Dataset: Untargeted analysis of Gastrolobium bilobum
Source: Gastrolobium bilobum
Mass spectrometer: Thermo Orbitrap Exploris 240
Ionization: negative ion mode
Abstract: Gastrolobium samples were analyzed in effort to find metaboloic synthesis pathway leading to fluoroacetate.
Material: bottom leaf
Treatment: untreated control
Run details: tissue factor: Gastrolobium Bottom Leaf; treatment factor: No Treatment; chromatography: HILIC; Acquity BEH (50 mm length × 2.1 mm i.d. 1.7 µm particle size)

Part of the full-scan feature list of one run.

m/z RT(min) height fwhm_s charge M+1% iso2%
191.8551 1.63 4.6e5 1 - - -
171.8315 1.63 3.7e5 1 - - -
185.8657 1.63 2.5e5 1 - - -
141.8682 1.63 1.7e5 1 - - -
68.0015 1.63 1.7e5 1 - - -
126.8810 1.63 1.5e5 1 - - -
359.8769 1.63 1.3e5 1 - - -
321.9037 1.63 1.3e5 1 - - -
325.8622 1.63 1.1e5 1 - - -
128.8781 1.63 1.0e5 1 - - -
123.9021 1.63 9.7e4 2 - - -
184.9929 1.63 6.9e4 6 - - -
170.8708 1.64 5.9e5 3 - - -
132.9918 1.64 3.3e5 31 - - -
357.8802 1.64 2.1e5 1 - - -
215.8767 1.64 1.6e5 1 - - -
319.8268 1.64 1.4e5 1 - - -
143.8652 1.64 8.6e4 1 - - -
174.8650 1.64 8.1e4 1 - - -
267.8479 1.64 5.5e5 1 - - -
265.8860 1.64 2.3e5 1 - - -
275.8799 1.64 9.9e4 1 - - -
269.8443 1.64 1.8e5 1 - - -
218.9652 1.64 3.1e5 1 - - -
296.9815 1.64 1.8e5 8 - - -
183.8346 1.64 5.6e5 1 - - -
413.6498 1.64 3.8e5 1 - - -
116.9285 1.64 3.3e5 5 - - -
438.6640 1.64 2.4e5 1 - - -
127.8704 1.64 2.2e5 1 - - -
125.8732 1.65 3.8e5 1 - - -
211.8310 1.65 2.7e5 1 - - -
75.0087 1.65 1.9e5 11 - - -
94.9250 1.65 4.4e5 2 - - -
165.8367 1.65 2.5e5 2 - - -
298.8696 1.65 1.9e5 1 - - -
199.8206 1.65 5.2e5 2 - - -
199.7952 1.65 5.6e5 1 - - -
140.9758 1.65 4.9e5 1 - - -
234.0538 1.65 3.9e5 1 - - -
287.8111 1.66 4.5e5 1 - - -
223.8395 1.66 4.0e5 2 - - -
156.8657 1.66 3.9e5 1 - - -
178.8336 1.66 3.2e5 1 - - -
213.8797 1.66 5.9e5 1 - - -
317.8300 1.66 5.3e5 1 - - -
333.7995 1.66 5.3e5 1 - - -
227.0613 1.66 4.5e5 2 - - -
151.8741 1.66 4.0e5 1 - - -
220.8536 1.66 4.5e5 2 - - -
170.8481 1.66 3.5e5 1 - - -
184.8683 1.66 3.2e5 1 - - -
70.9461 1.66 2.4e5 2 - - -
254.8264 1.67 3.2e5 1 - - -
222.8505 1.67 2.8e5 2 - - -
227.0542 1.67 4.6e5 2 - - -
218.9652 1.67 2.5e5 1 - - -
118.9307 1.68 4.4e5 1 - - -
266.9500 1.69 6.3e4 2 - - -
467.1672 1.69 1.1e5 1 - - -
886.6109 1.69 5.9e4 1 - - -
464.8050 1.69 5.6e5 2 1 9 41
760.6673 1.69 4.8e4 2 - - -
548.7664 1.69 3.8e5 2 1 13 43
801.6495 1.69 7.6e4 1 1 76 -
759.6691 1.69 5.5e4 2 - - -
716.6888 1.70 6.8e4 2 1 48 75
632.7276 1.70 1.5e5 2 - - -
843.6302 1.70 5.2e4 1 - - -
131.9610 1.70 4.8e4 1 - - -
634.7263 1.70 9.6e4 2 - - -
800.6508 1.70 6.0e4 1 - - -
89.0244 1.70 5.1e5 1 - - -
479.1407 1.71 1.3e5 1 - - -
98.9068 1.71 1.2e5 1 - - -
223.7984 1.71 8.9e4 1 - - -
454.7761 1.71 7.9e4 1 - - -
532.7925 1.71 6.4e4 1 - - -
221.8007 1.71 6.1e4 1 - - -
135.0425 1.71 4.8e4 2 - - -
93.0078 1.71 4.2e5 1 - - -
286.8535 1.71 1.3e5 1 - - -
370.8149 1.71 1.3e5 1 - - -
288.8511 1.71 6.9e4 1 - - -
538.7377 1.71 6.3e4 1 - - -
288.0836 1.71 5.8e4 1 - - -
456.7742 1.71 5.6e4 1 - - -
100.9051 1.71 5.4e4 1 - - -
225.7959 1.71 5.2e4 1 - - -
364.8697 1.72 1.8e5 1 - - -
358.8512 1.72 1.2e5 4 - - -
442.8127 1.72 8.1e4 1 - - -
142.8967 1.72 5.2e4 2 - - -
155.8742 1.72 2.3e5 7 - - -
157.8720 1.72 1.6e5 6 - - -
462.1651 1.72 1.3e5 1 - - -
448.8311 1.72 8.6e4 1 - - -
354.8410 1.72 7.2e4 2 - - -
149.0456 1.72 6.3e4 1 - - -
61.9884 1.72 5.0e5 1 - - -
280.9084 1.72 2.3e5 4 - - -
196.9470 1.72 1.4e5 5 - - -
68.9958 1.72 1.3e5 1 - - -
195.0511 1.72 1.3e5 1 - - -
446.1911 1.72 5.7e4 1 - - -
68.0016 1.72 1.3e5 1 - - -
327.1299 1.72 7.2e4 2 - - -
79.0176 1.72 5.9e4 4 - - -
118.9926 1.73 3.8e5 1 - - -
163.0248 1.73 5.0e4 5 - - -
182.9772 1.73 6.6e4 1 - - -
201.0381 1.73 5.3e4 1 - - -
203.0224 1.73 2.9e5 1 - - -
170.8708 1.73 1.5e5 5 - - -
272.0179 1.73 7.0e4 1 - - -
68.9957 1.73 1.9e5 1 - - -
553.1563 1.73 1.3e5 1 - - -
249.0954 1.73 1.0e5 1 - - -
165.0225 1.73 8.4e4 2 - - -
185.0222 1.73 6.7e4 2 - - -
184.9929 1.73 6.0e4 5 - - -
151.0612 1.74 4.2e5 1 - - -
180.8996 1.74 2.1e5 7 - - -
162.8391 1.74 1.8e5 2 - - -
239.0665 1.74 8.0e4 1 - - -
133.0506 1.74 4.3e5 3 - - -
347.0707 1.74 3.1e5 1 - - -
144.9235 1.74 3.0e5 6 - - -
279.0834 1.74 3.0e5 1 1 11 -
143.0462 1.74 1.3e5 1 - - -
385.1356 1.74 6.8e4 1 - - -
164.8362 1.74 5.9e4 3 - - -
416.8100 1.74 5.8e4 3 - - -
367.1361 1.74 5.5e4 1 - - -
438.1251 1.74 4.8e4 1 - - -
296.0736 1.74 3.7e5 1 1 10 -
235.9261 1.74 2.8e5 14 - - -
116.9285 1.74 2.1e5 10 - - -
160.8421 1.74 1.7e5 2 - - -
218.0306 1.74 1.0e5 2 - - -
489.1227 1.74 8.0e4 1 - - -
421.1353 1.74 3.8e5 1 1 20 -
265.0541 1.74 3.4e5 1 1 10 -
100.9336 1.74 3.1e5 6 - - -
411.1063 1.74 2.7e5 1 1 22 24
243.0623 1.74 2.2e5 1 - - -
172.8679 1.74 1.3e5 4 - - -
315.0511 1.74 7.8e4 1 - - -
88.0040 1.74 5.8e4 4 - - -
327.1087 1.75 1.2e5 1 - - -
375.1299 1.75 6.0e4 1 - - -
214.0569 1.75 5.9e4 1 - - -
338.8671 1.75 4.9e4 3 - - -
227.0572 1.75 7.1e4 2 - - -
182.8967 1.75 6.6e4 6 - - -
102.9568 1.75 1.9e5 5 - - -
342.8774 1.75 1.7e5 5 - - -
182.9779 1.75 8.0e4 1 - - -
227.0532 1.75 3.5e5 1 - - -
227.0615 1.75 2.4e5 1 - - -
274.8900 1.75 1.0e5 4 - - -
371.0986 1.75 9.1e4 1 - - -
270.8796 1.75 6.9e4 3 - - -
296.9815 1.76 2.0e5 6 - - -
426.8386 1.76 1.0e5 4 - - -
332.8488 1.76 6.3e4 4 - - -
136.9098 1.76 5.6e4 2 - - -
230.7663 1.76 5.2e4 2 - - -
232.7639 1.76 7.6e4 2 - - -
101.9338 1.76 5.3e4 2 - - -
310.1146 1.76 7.1e4 1 - - -
416.8831 1.76 7.5e4 3 - - -
341.0877 1.76 7.2e4 1 - - -
104.9538 1.76 6.7e4 5 - - -
432.8573 1.76 5.8e4 2 - - -
118.9925 1.76 3.9e5 1 - - -
348.8959 1.76 1.4e5 5 - - -
264.9345 1.77 2.8e5 4 - - -
68.9957 1.77 2.3e5 1 - - -
118.9308 1.77 5.4e4 1 - - -
254.9057 1.77 7.1e4 4 - - -
175.0248 1.77 1.0e5 1 - - -
168.9810 1.77 4.9e4 1 - - -
210.9833 1.77 9.2e4 11 - - -
366.0458 1.78 7.2e4 1 - - -
242.9998 1.78 6.9e4 5 - - -
202.0728 1.78 6.1e4 3 - - -
162.9782 1.78 4.8e4 4 - - -
282.0844 1.78 4.6e5 1 1 9 -
350.0722 1.78 1.1e5 1 - - -
328.0899 1.78 6.7e4 1 - - -
434.0331 1.78 6.0e4 1 - - -
68.9957 1.78 2.5e5 1 - - -
192.9288 1.78 8.1e4 6 - - -
196.9943 1.78 7.2e4 4 - - -
418.0595 1.78 5.8e4 1 - - -
146.9660 1.78 2.0e5 3 - - -
356.0988 1.79 2.1e5 1 1 20 -
197.9631 1.79 1.4e5 4 - - -
400.8360 1.79 5.5e4 5 - - -
